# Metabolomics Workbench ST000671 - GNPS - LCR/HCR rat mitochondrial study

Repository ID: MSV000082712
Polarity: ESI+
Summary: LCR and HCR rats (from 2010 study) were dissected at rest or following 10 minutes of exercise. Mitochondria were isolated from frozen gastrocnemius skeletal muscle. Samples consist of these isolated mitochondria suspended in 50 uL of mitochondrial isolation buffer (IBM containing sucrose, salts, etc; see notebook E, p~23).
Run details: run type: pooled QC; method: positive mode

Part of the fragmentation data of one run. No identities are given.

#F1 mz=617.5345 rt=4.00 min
617.5280=100
88.1109=6
558.1641=2

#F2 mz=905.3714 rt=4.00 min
888.3752=100
887.3712=22
885.3641=13
886.3747=8
770.2978=4
769.2968=4
810.3310=3
809.3279=3
651.2113=2
689.2358=2
692.2628=1
690.2446=1
807.3138=1

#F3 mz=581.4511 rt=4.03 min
581.4489=100
545.4719=16

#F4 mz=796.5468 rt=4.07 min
778.5390=100
796.5374=88
184.0720=27

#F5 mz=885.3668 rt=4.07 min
885.3655=100
767.2880=14
807.3177=11
689.2385=7
649.2078=5
729.2724=2
571.1644=1
611.1995=1
119.0861=1
377.0566=1

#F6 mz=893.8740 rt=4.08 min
885.3612=100
767.2918=37
807.3331=34
611.1940=7
885.3264=4

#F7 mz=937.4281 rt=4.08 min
885.3665=100
902.3644=39
767.2723=36
807.3016=28
885.3939=12

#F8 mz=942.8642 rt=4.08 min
942.8577=100
904.3386=71
904.8344=49
885.3622=43

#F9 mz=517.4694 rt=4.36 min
517.4684=100
128.9630=8

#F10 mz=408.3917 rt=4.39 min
149.0231=100
391.2851=100
167.0339=19
279.1602=17
261.1471=9
113.1329=3
71.0864=3
121.0261=1
57.0723=1

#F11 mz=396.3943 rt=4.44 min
396.3946=100
59.0630=72
336.1982=27
184.1093=8
313.1803=7
270.1472=6
59.0879=6
379.3150=6
84.0817=3
187.9208=3

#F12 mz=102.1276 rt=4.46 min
102.1304=100
60.0473=24
60.0838=20
57.0775=2
58.0665=1

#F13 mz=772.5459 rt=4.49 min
772.5506=100
184.0724=15

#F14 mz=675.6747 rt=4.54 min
338.3412=100
184.0718=80
675.6714=67
185.0751=17
186.0765=14
321.3144=10
125.0034=4
416.1807=2
302.0844=1

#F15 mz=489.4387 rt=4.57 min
489.4439=100
416.3490=12
317.0992=10
384.9892=8
377.1342=4
204.9808=1
123.1216=1

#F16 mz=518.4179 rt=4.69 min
518.4227=100
100.1121=29
444.3817=28

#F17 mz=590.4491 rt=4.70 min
590.4559=100
590.3550=20
590.3967=11
590.2127=2

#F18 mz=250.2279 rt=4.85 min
250.2292=100
166.1342=26
124.0928=11
208.1877=5
164.9170=4

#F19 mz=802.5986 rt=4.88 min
802.5871=100
784.5803=97
184.0705=24
722.5548=6
783.5750=6
784.5248=1

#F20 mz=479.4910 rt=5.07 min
88.1133=100
479.4935=69
89.1159=23
88.0766=5

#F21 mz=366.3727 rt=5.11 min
366.3765=100
279.0905=27
284.3008=18
88.1122=10
284.2830=5
201.0482=3

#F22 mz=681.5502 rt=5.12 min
681.5543=100
622.4748=23
498.4857=15
498.4740=4
622.4562=3

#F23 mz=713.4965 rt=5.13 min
713.4945=100
654.4280=18
530.4420=4
184.0783=3
184.0630=2

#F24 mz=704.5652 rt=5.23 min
704.5666=100
184.0730=20
185.0770=9
186.0771=6
686.5585=1
125.0001=1
187.0791=1
701.5602=1

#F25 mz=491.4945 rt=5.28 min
100.1124=100
491.4922=86
101.1155=43
83.0843=3

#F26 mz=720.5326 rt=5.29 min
720.5304=100
500.4828=16
690.9991=12
518.4955=4
125.0010=2
330.1640=1
239.0663=1

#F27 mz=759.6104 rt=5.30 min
701.5573=100
184.0735=27
683.5397=1

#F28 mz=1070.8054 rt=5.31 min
1070.8035=100
720.5275=20
518.4957=4

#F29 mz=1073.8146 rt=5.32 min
723.5377=100
1073.8020=47
664.4586=14
724.5528=8
1055.7489=3
664.5078=3
540.4744=2
583.2369=2
664.4874=2

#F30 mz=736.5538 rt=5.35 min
595.4716=100
184.0713=31
678.4954=20
678.5764=20
149.0230=2
